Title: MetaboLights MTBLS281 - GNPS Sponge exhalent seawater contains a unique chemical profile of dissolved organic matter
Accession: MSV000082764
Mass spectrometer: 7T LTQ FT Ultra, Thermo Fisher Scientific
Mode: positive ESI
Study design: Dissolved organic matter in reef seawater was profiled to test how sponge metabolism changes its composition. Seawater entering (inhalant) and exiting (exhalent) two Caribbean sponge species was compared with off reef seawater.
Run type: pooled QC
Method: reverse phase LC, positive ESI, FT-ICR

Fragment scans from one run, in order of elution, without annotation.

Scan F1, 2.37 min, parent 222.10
114.0315 / 12; 132.0013 / 14; 146.0343 / 31; 148.0167 / 41; 156.0571 / 18; 163.9896 / 11; 176.1291 / 16; 178.1021 / 15; 179.9741 / 13; 194.0615 / 12; 203.0701 / 11; 204.0652 / 100; 205.0502 / 13; 207.2432 / 12

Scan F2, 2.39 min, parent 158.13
59.9901 / 9; 87.9902 / 2; 97.9646 / 87; 98.9672 / 54; 101.9412 / 23; 106.8602 / 16; 112.0654 / 5; 114.1404 / 2; 116.0227 / 15; 126.0449 / 3; 130.0369 / 4; 139.9708 / 100; 141.0050 / 18; 149.0739 / 1

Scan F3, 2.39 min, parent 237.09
146.0304 / 100; 165.1198 / 6; 175.0932 / 4; 177.1155 / 6; 178.1121 / 3; 179.1721 / 3; 191.1013 / 15; 192.1751 / 3; 193.1479 / 8; 195.0789 / 6; 205.0683 / 2; 209.0312 / 8; 219.0728 / 66; 220.0089 / 6

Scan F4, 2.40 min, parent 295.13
206.0937 / 6; 233.1555 / 7; 235.1032 / 6; 236.0734 / 7; 249.1486 / 11; 250.0269 / 11; 251.0731 / 13; 259.0936 / 14; 263.9933 / 6; 265.2043 / 17; 267.1374 / 7; 276.0914 / 20; 277.0855 / 100; 278.0288 / 29

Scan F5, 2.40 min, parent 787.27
596.3439 / 19; 611.1653 / 24; 655.3744 / 26; 661.5802 / 18; 695.1555 / 21; 697.5578 / 46; 712.8097 / 16; 743.1055 / 77; 747.4480 / 30; 751.6545 / 20; 758.6662 / 29; 768.7563 / 64; 769.3624 / 100; 769.9584 / 33

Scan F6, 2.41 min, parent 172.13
85.8932 / 9; 89.9327 / 5; 95.9025 / 20; 101.9551 / 5; 111.9290 / 16; 112.9363 / 9; 113.9147 / 100; 116.0485 / 9; 125.9355 / 14; 129.9966 / 16; 144.0092 / 7; 154.0030 / 52; 154.9153 / 10; 163.1350 / 6

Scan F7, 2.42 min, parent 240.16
148.0481 / 32; 162.0605 / 19; 177.9249 / 9; 179.9307 / 18; 181.1013 / 8; 182.0900 / 6; 193.0322 / 10; 194.0512 / 19; 195.0708 / 10; 196.0788 / 12; 208.0556 / 23; 212.0597 / 8; 222.0981 / 100; 223.0412 / 13

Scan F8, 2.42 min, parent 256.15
141.9721 / 9; 195.1613 / 5; 196.1261 / 20; 197.1051 / 9; 198.0784 / 7; 210.0235 / 12; 211.0101 / 8; 212.0862 / 11; 220.0133 / 6; 221.0259 / 5; 228.1187 / 7; 237.1248 / 5; 238.0844 / 100; 239.0222 / 21

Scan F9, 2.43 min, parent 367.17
176.0177 / 11; 304.1611 / 6; 305.2071 / 9; 306.0173 / 7; 308.1168 / 38; 321.0999 / 10; 323.1974 / 23; 331.0275 / 9; 332.0400 / 6; 348.1746 / 13; 349.1337 / 100; 350.0797 / 40; 358.3373 / 6; 367.1725 / 5

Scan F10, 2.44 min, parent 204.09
125.9028 / 28; 130.0761 / 5; 137.9812 / 7; 143.9674 / 13; 158.0347 / 10; 160.9859 / 5; 161.9774 / 11; 167.9709 / 28; 172.1595 / 8; 174.1267 / 17; 176.0761 / 13; 185.9934 / 100; 186.8977 / 5; 195.0725 / 6

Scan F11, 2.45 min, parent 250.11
160.0756 / 4; 174.1114 / 10; 176.0970 / 4; 190.0624 / 6; 204.0120 / 20; 205.0275 / 5; 206.1138 / 12; 208.1056 / 5; 214.2142 / 7; 221.2378 / 5; 222.0606 / 12; 231.0804 / 4; 232.0308 / 100; 233.1073 / 13

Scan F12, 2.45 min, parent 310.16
206.1749 / 7; 236.1723 / 5; 246.2335 / 8; 248.0895 / 7; 250.1141 / 18; 250.9805 / 5; 264.1888 / 19; 265.0137 / 8; 266.1091 / 17; 267.0855 / 5; 274.1485 / 8; 282.0507 / 6; 292.1021 / 100; 293.0486 / 22

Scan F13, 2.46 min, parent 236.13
172.0706 / 5; 176.0819 / 26; 176.9163 / 7; 178.1728 / 5; 190.1613 / 19; 192.0843 / 13; 194.2234 / 4; 200.0827 / 8; 204.0640 / 6; 205.9795 / 3; 208.1216 / 8; 218.0661 / 100; 219.0112 / 13; 221.1210 / 6

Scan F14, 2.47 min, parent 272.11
156.0721 / 3; 169.0046 / 63; 186.1034 / 4; 208.1817 / 4; 210.1087 / 4; 212.0643 / 11; 212.9668 / 20; 226.0851 / 17; 227.9834 / 99; 230.0546 / 76; 236.0594 / 8; 253.1333 / 4; 254.0567 / 100; 255.0760 / 5

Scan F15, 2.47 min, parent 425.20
229.1024 / 24; 319.1311 / 19; 320.1448 / 14; 363.1696 / 9; 366.3727 / 10; 379.0392 / 11; 380.1388 / 8; 381.2179 / 17; 389.1013 / 15; 390.0718 / 7; 395.1802 / 8; 406.2799 / 9; 407.0802 / 100; 408.0719 / 36

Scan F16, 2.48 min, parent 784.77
373.1519 / 18; 458.0762 / 19; 460.3372 / 20; 576.8568 / 14; 593.2068 / 17; 603.1097 / 17; 654.1202 / 16; 671.4080 / 17; 704.0995 / 30; 737.9645 / 23; 740.3089 / 36; 740.8920 / 23; 766.2888 / 84; 767.2294 / 100

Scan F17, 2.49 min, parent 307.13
178.1750 / 9; 203.1151 / 6; 245.1210 / 13; 247.0241 / 8; 248.1206 / 10; 261.0681 / 8; 262.1736 / 19; 263.1463 / 21; 271.1525 / 20; 272.2003 / 7; 276.8826 / 6; 288.1666 / 26; 289.1084 / 100; 290.1012 / 33

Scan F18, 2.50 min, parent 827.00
360.2348 / 11; 539.2753 / 15; 545.1135 / 24; 637.0368 / 17; 685.3431 / 12; 694.3126 / 12; 725.2556 / 12; 734.1320 / 16; 762.1539 / 27; 781.3085 / 18; 791.2316 / 44; 805.7186 / 20; 808.1808 / 32; 809.0806 / 100

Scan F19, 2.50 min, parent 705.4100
374.3659 / 17; 478.1387 / 13; 540.2947 / 14; 543.0677 / 14; 623.0914 / 16; 624.5842 / 40; 654.4626 / 16; 656.0219 / 30; 659.1354 / 15; 660.8535 / 13; 661.5455 / 36; 669.2266 / 22; 687.1888 / 100; 688.0823 / 38

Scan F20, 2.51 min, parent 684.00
303.3267 / 11; 510.3721 / 11; 597.3914 / 18; 619.1714 / 8; 622.2175 / 12; 630.6567 / 9; 639.0413 / 23; 640.0641 / 27; 646.9250 / 11; 647.9459 / 22; 655.1389 / 9; 665.0003 / 100; 666.1807 / 57; 674.6956 / 9

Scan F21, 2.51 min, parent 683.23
241.2007 / 16; 497.3361 / 16; 513.3372 / 30; 531.7952 / 23; 579.2380 / 23; 595.3193 / 29; 610.9088 / 33; 617.1472 / 14; 639.3474 / 25; 647.2841 / 20; 663.4047 / 18; 664.2985 / 92; 665.1378 / 100; 665.8026 / 38

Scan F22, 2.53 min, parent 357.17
224.1092 / 8; 225.0763 / 9; 239.2323 / 7; 254.1160 / 100; 255.1615 / 8; 268.0718 / 9; 286.2931 / 12; 298.2273 / 14; 311.1210 / 10; 313.2206 / 11; 321.0878 / 11; 338.2098 / 16; 339.1103 / 83; 340.2303 / 21

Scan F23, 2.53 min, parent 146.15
72.0298 / 1; 73.9496 / 3; 85.9653 / 100; 100.0507 / 3; 117.9251 / 1; 128.0367 / 81; 129.0322 / 2

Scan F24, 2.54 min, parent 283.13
150.9629 / 3; 209.0480 / 4; 210.0989 / 3; 221.1523 / 4; 222.1445 / 4; 223.1667 / 8; 224.0093 / 4; 237.0984 / 14; 238.0275 / 6; 239.0793 / 10; 247.0704 / 7; 264.0801 / 16; 265.0439 / 100; 266.0677 / 15

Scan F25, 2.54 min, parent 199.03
83.0217 / 13; 95.0314 / 11; 96.9628 / 16; 106.9169 / 18; 111.0307 / 16; 125.0528 / 10; 139.0355 / 41; 153.2024 / 13; 157.9912 / 35; 167.0887 / 12; 167.8749 / 10; 180.1335 / 13; 181.0043 / 100; 182.1037 / 20

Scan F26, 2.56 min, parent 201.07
110.8657 / 2; 127.0635 / 2; 128.9753 / 4; 142.0275 / 12; 154.1919 / 3; 155.0880 / 10; 156.0066 / 4; 157.0010 / 2; 168.0562 / 16; 169.0786 / 3; 173.1079 / 2; 183.0198 / 24; 184.1227 / 9; 185.9848 / 100

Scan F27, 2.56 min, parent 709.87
368.0371 / 10; 445.2281 / 9; 523.3926 / 8; 527.0718 / 10; 575.4062 / 8; 580.1828 / 21; 619.2852 / 10; 665.3281 / 21; 673.1740 / 25; 674.2182 / 11; 691.0612 / 95; 692.0563 / 100; 699.9722 / 10; 700.8167 / 10

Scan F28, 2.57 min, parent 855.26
365.4390 / 52; 395.9195 / 67; 435.2407 / 40; 515.9041 / 28; 521.2662 / 40; 641.1066 / 56; 644.0618 / 28; 677.0087 / 46; 752.4432 / 83; 793.2323 / 37; 809.2201 / 36; 811.0535 / 79; 825.8058 / 57; 837.0073 / 100

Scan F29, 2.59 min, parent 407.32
289.1582 / 6; 320.0995 / 5; 345.1237 / 9; 346.1356 / 8; 348.2042 / 6; 361.0940 / 12; 362.1195 / 14; 363.2014 / 25; 364.2245 / 14; 371.0258 / 16; 372.2171 / 5; 378.9998 / 6; 389.0729 / 100; 390.1248 / 65

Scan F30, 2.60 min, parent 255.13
191.0401 / 7; 193.1254 / 10; 194.1574 / 7; 195.0116 / 15; 196.0187 / 9; 209.0093 / 13; 210.0205 / 8; 211.1358 / 9; 213.1076 / 6; 219.0712 / 6; 227.1675 / 9; 236.1300 / 27; 237.1368 / 100; 238.1937 / 16

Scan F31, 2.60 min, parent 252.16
166.0978 / 17; 176.1526 / 13; 177.1250 / 9; 190.0461 / 9; 192.0354 / 28; 193.1328 / 7; 194.0796 / 18; 206.0255 / 24; 207.0349 / 8; 208.0778 / 27; 216.0591 / 13; 224.0591 / 9; 234.0395 / 100; 235.0572 / 26

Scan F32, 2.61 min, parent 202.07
129.9854 / 15; 142.0343 / 31; 143.0005 / 12; 156.1613 / 28; 166.0415 / 14; 169.0282 / 19; 170.1127 / 9; 174.0799 / 13; 178.8508 / 15; 183.9971 / 100; 185.0834 / 24; 185.9836 / 20; 186.9935 / 99; 192.8356 / 13

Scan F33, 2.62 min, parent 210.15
98.0421 / 7; 137.1538 / 5; 149.0446 / 7; 149.9917 / 13; 151.1114 / 5; 152.1059 / 5; 154.1537 / 7; 164.0896 / 23; 166.0569 / 17; 168.0929 / 12; 180.1461 / 6; 182.2280 / 24; 192.0682 / 100; 192.9717 / 29

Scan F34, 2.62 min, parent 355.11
267.1097 / 4; 291.0352 / 8; 293.0701 / 8; 295.1024 / 6; 295.9652 / 5; 309.0667 / 17; 310.0674 / 9; 311.0473 / 12; 319.1025 / 8; 319.8501 / 6; 336.2425 / 24; 337.0325 / 100; 338.0674 / 26; 345.8717 / 5

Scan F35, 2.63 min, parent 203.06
143.1609 / 14; 144.1048 / 8; 157.1266 / 21; 158.1491 / 8; 159.1264 / 26; 160.9286 / 16; 170.1369 / 13; 172.0868 / 7; 175.1187 / 31; 184.0538 / 9; 184.9831 / 64; 186.1900 / 14; 188.0041 / 100; 194.0347 / 13

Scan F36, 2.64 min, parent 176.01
83.0248 / 7; 101.9666 / 6; 130.0173 / 17; 131.1206 / 6; 133.0667 / 10; 134.1003 / 11; 140.0851 / 7; 144.0903 / 9; 147.9850 / 31; 156.1860 / 8; 157.0335 / 24; 157.9335 / 100; 159.1597 / 23; 166.9168 / 10

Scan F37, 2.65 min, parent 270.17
155.9590 / 11; 184.1094 / 5; 196.2210 / 4; 208.2289 / 4; 210.0578 / 20; 210.9369 / 5; 222.1438 / 4; 224.1136 / 18; 224.9350 / 5; 226.2105 / 6; 234.0915 / 9; 241.9833 / 5; 252.0582 / 100; 253.0656 / 13

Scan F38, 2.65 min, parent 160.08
86.9941 / 6; 88.0452 / 9; 96.0004 / 11; 99.9942 / 24; 113.9238 / 20; 114.9036 / 9; 117.9944 / 12; 118.9814 / 12; 128.1691 / 12; 132.0579 / 19; 141.9186 / 100; 143.0490 / 22; 150.9941 / 20; 160.0836 / 59

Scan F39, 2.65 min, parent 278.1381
174.1271 / 8; 190.0748 / 5; 216.1422 / 5; 218.1392 / 9; 219.1800 / 5; 232.0686 / 20; 233.0583 / 7; 234.1446 / 17; 235.1131 / 6; 242.1917 / 5; 250.0197 / 11; 259.3232 / 8; 260.1001 / 100; 261.0846 / 29

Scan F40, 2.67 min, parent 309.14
246.1219 / 7; 247.0678 / 8; 248.1339 / 7; 249.0912 / 8; 250.1283 / 5; 263.1650 / 14; 264.0895 / 11; 265.1577 / 16; 266.0904 / 5; 273.0780 / 6; 280.9938 / 9; 290.1334 / 13; 291.1020 / 100; 292.0882 / 34

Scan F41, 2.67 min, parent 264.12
174.0537 / 6; 178.0535 / 5; 190.1044 / 5; 200.1238 / 7; 202.0315 / 5; 204.2081 / 11; 205.1188 / 4; 206.0795 / 4; 218.1382 / 24; 220.0551 / 23; 228.0964 / 12; 236.2265 / 5; 246.0787 / 100; 247.0736 / 23

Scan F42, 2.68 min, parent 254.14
148.1059 / 5; 179.9921 / 8; 182.0433 / 4; 192.1456 / 5; 193.1522 / 4; 194.0323 / 11; 195.1541 / 6; 208.0882 / 16; 210.1239 / 8; 218.1041 / 7; 226.1996 / 5; 235.0332 / 10; 236.0828 / 100; 237.0406 / 17

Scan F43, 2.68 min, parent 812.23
328.1964 / 20; 457.9872 / 20; 480.0780 / 13; 550.1964 / 12; 641.2481 / 25; 666.5220 / 16; 689.0921 / 16; 715.7944 / 15; 758.8204 / 22; 763.5878 / 32; 781.6100 / 36; 793.3669 / 27; 794.1713 / 100; 795.3293 / 49

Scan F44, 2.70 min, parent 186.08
97.8867 / 4; 100.0887 / 4; 112.0277 / 4; 125.9658 / 14; 138.0074 / 6; 140.0328 / 10; 140.9313 / 4; 142.0417 / 9; 144.1080 / 12; 150.0321 / 3; 157.9915 / 7; 168.0070 / 100; 168.9972 / 10; 176.8612 / 6

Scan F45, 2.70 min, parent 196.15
109.8923 / 5; 121.9322 / 4; 134.9541 / 5; 135.9420 / 8; 150.0720 / 11; 150.9958 / 4; 152.0399 / 6; 152.9858 / 6; 154.0792 / 16; 155.0461 / 6; 164.0388 / 8; 168.0230 / 14; 178.0234 / 100; 178.9303 / 12

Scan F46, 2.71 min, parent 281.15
165.0771 / 6; 179.1281 / 4; 192.0327 / 4; 219.1006 / 9; 221.0144 / 7; 235.1201 / 15; 236.1001 / 8; 237.1148 / 22; 245.2339 / 10; 251.1324 / 5; 253.0715 / 5; 262.2057 / 7; 263.0249 / 100; 264.1011 / 22

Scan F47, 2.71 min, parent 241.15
128.0297 / 6; 167.1248 / 7; 181.0611 / 12; 182.0997 / 6; 195.0712 / 33; 196.0711 / 27; 196.9868 / 14; 198.0703 / 6; 205.0689 / 13; 209.0497 / 6; 213.1434 / 16; 222.9594 / 100; 223.9843 / 17; 231.9955 / 7

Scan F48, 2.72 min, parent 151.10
62.9513 / 3; 88.9034 / 100; 94.9443 / 1; 106.9926 / 14; 109.0514 / 2; 109.8455 / 9; 113.1346 / 1; 123.0361 / 5; 127.9634 / 3; 130.1564 / 8; 132.9381 / 69

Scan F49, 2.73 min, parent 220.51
160.1358 / 8; 174.0436 / 31; 174.8853 / 24; 176.0287 / 24; 177.0140 / 19; 178.0729 / 13; 179.0201 / 9; 190.0253 / 7; 192.0820 / 25; 193.0961 / 18; 202.0517 / 100; 203.0371 / 72; 204.0316 / 12; 211.9757 / 7

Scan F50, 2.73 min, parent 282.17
196.0320 / 3; 208.1326 / 5; 218.1833 / 4; 220.1373 / 10; 222.1397 / 7; 236.1512 / 12; 237.0850 / 4; 238.1439 / 7; 246.1026 / 18; 251.9453 / 3; 254.1579 / 6; 264.1393 / 100; 265.1733 / 15; 282.1684 / 13

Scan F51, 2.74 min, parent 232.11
158.1111 / 14; 168.0498 / 12; 171.9613 / 17; 178.0060 / 12; 186.0184 / 32; 188.1498 / 22; 189.9562 / 8; 196.1693 / 95; 200.1521 / 9; 201.1812 / 9; 204.0156 / 14; 214.0397 / 100; 215.1871 / 23; 223.1850 / 7

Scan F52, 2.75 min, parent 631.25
389.1885 / 7; 404.8708 / 6; 442.0829 / 6; 512.2054 / 8; 521.9805 / 6; 551.2314 / 9; 568.9267 / 12; 571.0409 / 7; 587.1691 / 20; 595.1197 / 19; 605.7104 / 6; 609.4383 / 10; 613.1320 / 100; 614.1574 / 37

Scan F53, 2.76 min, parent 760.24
400.1192 / 7; 496.0149 / 6; 563.8801 / 6; 679.5698 / 12; 698.3229 / 17; 714.1226 / 9; 716.2150 / 17; 717.5149 / 8; 723.1548 / 6; 723.9131 / 8; 725.1801 / 8; 725.8434 / 9; 742.1331 / 100; 751.1163 / 7

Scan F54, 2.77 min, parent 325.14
263.1907 / 8; 264.1220 / 3; 265.0346 / 5; 266.1503 / 4; 268.0726 / 29; 269.1105 / 17; 279.0404 / 17; 280.0398 / 6; 281.1859 / 16; 289.1636 / 9; 290.1085 / 3; 295.2205 / 4; 307.0096 / 100; 308.1093 / 18

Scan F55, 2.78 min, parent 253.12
165.1172 / 8; 166.0269 / 15; 180.0669 / 10; 192.0641 / 21; 193.0535 / 10; 193.9992 / 12; 207.0878 / 21; 208.0387 / 8; 209.1111 / 19; 217.1290 / 8; 225.0703 / 9; 234.0930 / 44; 235.0555 / 100; 236.1433 / 21

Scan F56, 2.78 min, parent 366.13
219.9807 / 7; 303.1983 / 9; 304.1515 / 10; 305.0387 / 8; 306.1807 / 9; 320.2617 / 14; 321.1374 / 11; 322.1447 / 19; 323.1747 / 6; 330.1598 / 15; 331.1630 / 9; 347.1237 / 41; 348.1117 / 100; 349.1181 / 47

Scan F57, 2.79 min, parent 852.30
463.2093 / 8; 467.3382 / 14; 482.9021 / 8; 657.9823 / 8; 674.9460 / 14; 677.1122 / 10; 729.1628 / 10; 802.3331 / 12; 806.5848 / 8; 808.0637 / 22; 829.4337 / 11; 833.5026 / 12; 834.0623 / 100; 835.2512 / 18

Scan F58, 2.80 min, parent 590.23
267.2547 / 6; 309.1945 / 5; 492.0554 / 5; 536.9381 / 7; 543.8605 / 13; 545.3229 / 12; 546.3049 / 17; 547.1533 / 14; 554.2128 / 20; 560.1403 / 5; 571.2460 / 13; 572.1862 / 100; 573.0870 / 42; 580.7672 / 7

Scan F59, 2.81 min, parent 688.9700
273.0627 / 8; 493.9256 / 8; 607.3029 / 9; 608.1972 / 10; 626.3647 / 10; 627.0722 / 11; 643.2212 / 12; 643.8920 / 21; 645.2188 / 19; 651.9333 / 16; 653.0727 / 33; 654.3096 / 9; 670.0677 / 100; 671.1383 / 87

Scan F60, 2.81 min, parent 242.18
123.9089 / 3; 168.0435 / 11; 178.0540 / 3; 182.0579 / 33; 184.0555 / 4; 194.0915 / 4; 196.0838 / 18; 197.0599 / 4; 198.1065 / 4; 205.9893 / 10; 214.0497 / 3; 219.9846 / 4; 224.0302 / 100; 225.0304 / 8

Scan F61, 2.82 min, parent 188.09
88.0143 / 7; 106.0252 / 9; 111.0543 / 6; 125.9050 / 12; 127.9266 / 6; 142.1118 / 22; 145.9933 / 6; 152.9552 / 6; 155.9306 / 8; 158.1335 / 5; 160.0528 / 7; 170.0167 / 100; 171.0675 / 13; 178.9626 / 7

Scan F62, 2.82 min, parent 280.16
164.0630 / 8; 194.2383 / 10; 206.1479 / 7; 218.1377 / 12; 220.0797 / 18; 234.0938 / 20; 235.1512 / 11; 236.0574 / 20; 244.1136 / 9; 248.0715 / 7; 248.8734 / 6; 252.1138 / 9; 262.0421 / 100; 263.0475 / 27

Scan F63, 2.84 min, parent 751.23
328.9948 / 16; 465.3485 / 14; 616.0957 / 11; 671.3165 / 10; 688.1110 / 10; 706.1174 / 18; 707.3225 / 36; 712.3013 / 14; 715.3025 / 43; 716.2299 / 12; 728.2984 / 22; 733.0670 / 100; 734.3682 / 25; 742.0876 / 12

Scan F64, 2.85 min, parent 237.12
137.9550 / 5; 175.0306 / 8; 176.0329 / 4; 177.1239 / 7; 178.0089 / 5; 179.0489 / 5; 191.0584 / 16; 191.9911 / 6; 193.1104 / 12; 195.0889 / 7; 201.0746 / 4; 209.0445 / 15; 218.9870 / 100; 220.0182 / 20

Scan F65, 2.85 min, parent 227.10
112.1380 / 6; 125.1670 / 6; 153.0120 / 4; 167.0678 / 8; 181.0025 / 17; 181.9933 / 7; 183.0689 / 6; 185.0291 / 6; 191.1099 / 9; 195.0367 / 5; 199.1065 / 10; 208.0505 / 16; 209.0398 / 100; 210.0075 / 14

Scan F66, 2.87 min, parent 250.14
169.0194 / 5; 174.1800 / 6; 190.0233 / 5; 191.1580 / 5; 192.1516 / 4; 201.0805 / 20; 204.1639 / 11; 205.1618 / 7; 206.0208 / 12; 214.1835 / 4; 222.0227 / 14; 232.0870 / 100; 233.0596 / 14; 240.8441 / 4

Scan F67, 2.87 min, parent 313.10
249.1153 / 4; 251.1298 / 9; 252.1756 / 4; 253.1677 / 6; 254.0818 / 4; 267.0593 / 17; 268.2193 / 5; 269.1792 / 13; 277.0366 / 12; 278.0617 / 3; 281.1931 / 3; 285.1240 / 5; 295.1178 / 100; 296.0345 / 16

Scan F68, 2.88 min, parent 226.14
150.1662 / 4; 162.2127 / 4; 165.1054 / 3; 166.1470 / 8; 179.1068 / 4; 180.0583 / 19; 181.1914 / 3; 182.0552 / 9; 184.2055 / 6; 190.0974 / 9; 193.9758 / 5; 198.0818 / 6; 208.0857 / 100; 209.0457 / 13

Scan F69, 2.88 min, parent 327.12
250.2033 / 3; 263.1404 / 4; 265.1450 / 6; 266.0718 / 3; 267.0854 / 5; 281.1370 / 14; 282.1380 / 6; 283.1057 / 10; 291.0077 / 6; 292.0423 / 4; 297.2079 / 3; 308.3427 / 4; 309.0505 / 100; 310.0597 / 19

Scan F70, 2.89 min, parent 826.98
259.0536 / 12; 471.9995 / 9; 511.8645 / 8; 518.3482 / 17; 545.0919 / 9; 601.4061 / 12; 608.3440 / 12; 679.2128 / 9; 783.0177 / 11; 790.9960 / 12; 799.1709 / 15; 808.4080 / 100; 809.2017 / 47; 817.5153 / 21

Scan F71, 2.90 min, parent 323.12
166.1122 / 3; 218.9910 / 3; 259.0522 / 5; 261.0940 / 7; 262.0658 / 4; 277.2010 / 16; 278.0985 / 6; 279.1211 / 18; 287.0157 / 10; 293.2632 / 4; 295.1997 / 5; 304.2103 / 8; 305.1109 / 100; 306.0695 / 18

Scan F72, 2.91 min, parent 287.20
125.9928 / 19; 143.1416 / 5; 144.0970 / 6; 212.1276 / 7; 225.9771 / 8; 241.0643 / 10; 242.1587 / 7; 243.1290 / 10; 244.0866 / 5; 251.1177 / 19; 255.2377 / 7; 259.0756 / 9; 269.0757 / 100; 270.0334 / 21

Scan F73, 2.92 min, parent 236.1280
162.1044 / 4; 174.1254 / 6; 176.0441 / 12; 177.0860 / 3; 177.9261 / 5; 179.8795 / 4; 190.0511 / 15; 190.9946 / 10; 192.0574 / 18; 193.1605 / 3; 194.0431 / 6; 208.0340 / 9; 218.0359 / 100; 219.0225 / 19

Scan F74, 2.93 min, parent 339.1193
276.1119 / 4; 277.0788 / 5; 278.1486 / 6; 279.1162 / 7; 293.1092 / 13; 294.1516 / 6; 295.1398 / 11; 295.9857 / 4; 303.0205 / 9; 309.2750 / 4; 311.1494 / 5; 320.1134 / 19; 321.1331 / 100; 322.0576 / 17

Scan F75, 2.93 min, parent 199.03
68.9177 / 12; 80.9756 / 14; 82.9116 / 29; 96.8968 / 23; 111.0317 / 13; 120.9259 / 15; 125.0929 / 13; 128.0316 / 11; 139.0163 / 14; 153.0707 / 14; 157.9498 / 35; 163.0689 / 15; 180.9914 / 100; 182.1976 / 19

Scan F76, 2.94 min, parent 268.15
180.0566 / 5; 182.1495 / 4; 194.1557 / 11; 204.0464 / 5; 206.2182 / 4; 208.1279 / 27; 209.0144 / 4; 222.0784 / 20; 223.0202 / 6; 224.1056 / 9; 232.1651 / 10; 240.1080 / 6; 250.0549 / 100; 251.0231 / 13

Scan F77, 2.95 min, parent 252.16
136.0124 / 9; 179.9804 / 9; 188.0358 / 4; 189.9975 / 3; 192.0161 / 8; 193.0220 / 7; 206.0620 / 14; 207.0294 / 6; 208.0684 / 12; 216.1304 / 4; 217.0075 / 5; 224.1185 / 7; 234.1189 / 100; 235.0774 / 13

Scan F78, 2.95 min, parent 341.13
278.1328 / 4; 279.0902 / 4; 280.9937 / 3; 294.2556 / 2; 295.1110 / 9; 296.1041 / 4; 297.0876 / 9; 304.9694 / 10; 306.0438 / 3; 308.9358 / 3; 322.2001 / 8; 323.0898 / 100; 324.0126 / 16; 331.6695 / 2

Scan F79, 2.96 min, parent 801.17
337.0769 / 11; 349.1347 / 9; 508.8793 / 9; 551.2246 / 16; 567.0836 / 14; 617.6842 / 22; 635.3040 / 13; 650.4149 / 9; 721.4685 / 12; 728.8126 / 8; 739.1425 / 19; 766.1208 / 11; 782.3827 / 10; 783.1591 / 100

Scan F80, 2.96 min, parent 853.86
409.4865 / 19; 518.2006 / 11; 560.6014 / 18; 562.1801 / 10; 631.1615 / 14; 732.2175 / 16; 747.9534 / 20; 789.3134 / 15; 809.3046 / 20; 817.2839 / 16; 818.0364 / 11; 823.4054 / 14; 835.2862 / 100; 836.1198 / 43

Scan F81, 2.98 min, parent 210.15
124.1127 / 4; 150.0866 / 43; 151.0094 / 6; 151.9203 / 4; 153.9219 / 4; 164.0430 / 20; 166.1125 / 11; 167.8977 / 6; 173.9253 / 4; 175.1824 / 4; 180.1467 / 4; 182.1184 / 15; 192.0115 / 100; 193.0718 / 18

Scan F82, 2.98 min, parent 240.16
152.1043 / 4; 166.0567 / 4; 172.0601 / 4; 178.1040 / 4; 180.0725 / 20; 182.1411 / 6; 194.1066 / 22; 195.0000 / 10; 196.2189 / 8; 198.0333 / 6; 204.2111 / 7; 212.1397 / 8; 222.0492 / 100; 223.1267 / 13

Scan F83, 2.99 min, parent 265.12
163.1978 / 5; 191.1004 / 5; 203.0729 / 6; 205.1388 / 7; 206.0345 / 7; 209.2159 / 5; 218.9981 / 23; 220.0169 / 7; 221.0476 / 20; 223.1108 / 5; 228.9803 / 7; 237.1317 / 9; 247.0372 / 100; 247.9858 / 11

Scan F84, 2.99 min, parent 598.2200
512.2022 / 6; 536.1547 / 9; 537.1423 / 7; 544.1890 / 8; 545.1768 / 7; 552.0997 / 12; 553.0588 / 7; 554.2508 / 23; 562.0049 / 8; 562.5923 / 8; 577.9636 / 6; 579.3869 / 15; 580.0450 / 100; 581.1288 / 35

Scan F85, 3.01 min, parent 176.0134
60.0744 / 3; 89.9894 / 7; 109.0115 / 13; 126.9576 / 11; 129.9416 / 17; 139.9486 / 4; 144.0655 / 100; 146.0614 / 7; 148.0633 / 18; 154.9875 / 4; 157.0194 / 4; 157.9262 / 67; 159.0611 / 12; 166.8949 / 5

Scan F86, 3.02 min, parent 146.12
72.9474 / 6; 86.0570 / 16; 89.9507 / 2; 98.9512 / 2; 100.0030 / 80; 102.9219 / 7; 103.9382 / 9; 110.1120 / 12; 113.9633 / 4; 116.0353 / 4; 117.9508 / 13; 125.0648 / 8; 127.9340 / 100; 129.0015 / 32

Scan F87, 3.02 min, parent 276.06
127.9785 / 8; 176.0598 / 6; 215.0883 / 6; 215.9423 / 13; 217.2201 / 8; 230.0725 / 22; 231.0532 / 14; 232.0209 / 28; 240.0314 / 11; 246.1560 / 7; 248.2394 / 9; 257.0748 / 17; 258.0549 / 100; 259.0044 / 20

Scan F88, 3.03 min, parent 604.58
528.3995 / 6; 540.1516 / 7; 553.3611 / 6; 560.1166 / 13; 561.1622 / 16; 562.9833 / 8; 568.1986 / 26; 569.2480 / 12; 585.5383 / 14; 586.0472 / 99; 587.0457 / 100; 588.2176 / 9; 595.0612 / 7; 595.7398 / 11

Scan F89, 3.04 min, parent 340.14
196.0936 / 3; 266.2068 / 4; 276.1169 / 3; 278.1681 / 4; 279.0083 / 4; 280.1543 / 7; 294.1475 / 16; 295.1373 / 8; 296.0329 / 10; 304.1035 / 13; 305.0337 / 4; 321.1012 / 8; 322.0892 / 100; 323.0911 / 32

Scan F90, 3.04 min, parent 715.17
511.2271 / 7; 530.6996 / 8; 539.0803 / 10; 541.0379 / 7; 548.1838 / 12; 553.4880 / 21; 600.8953 / 13; 627.2708 / 14; 670.7011 / 20; 671.4866 / 9; 679.0287 / 27; 696.3834 / 12; 697.0964 / 100; 697.9575 / 22

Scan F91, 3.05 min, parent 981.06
354.3328 / 18; 483.1812 / 17; 554.9809 / 19; 635.4291 / 25; 742.1654 / 30; 749.1984 / 39; 807.0876 / 24; 807.8326 / 17; 836.1699 / 23; 906.5568 / 26; 936.2345 / 100; 940.4341 / 37; 961.9158 / 93; 962.6285 / 49
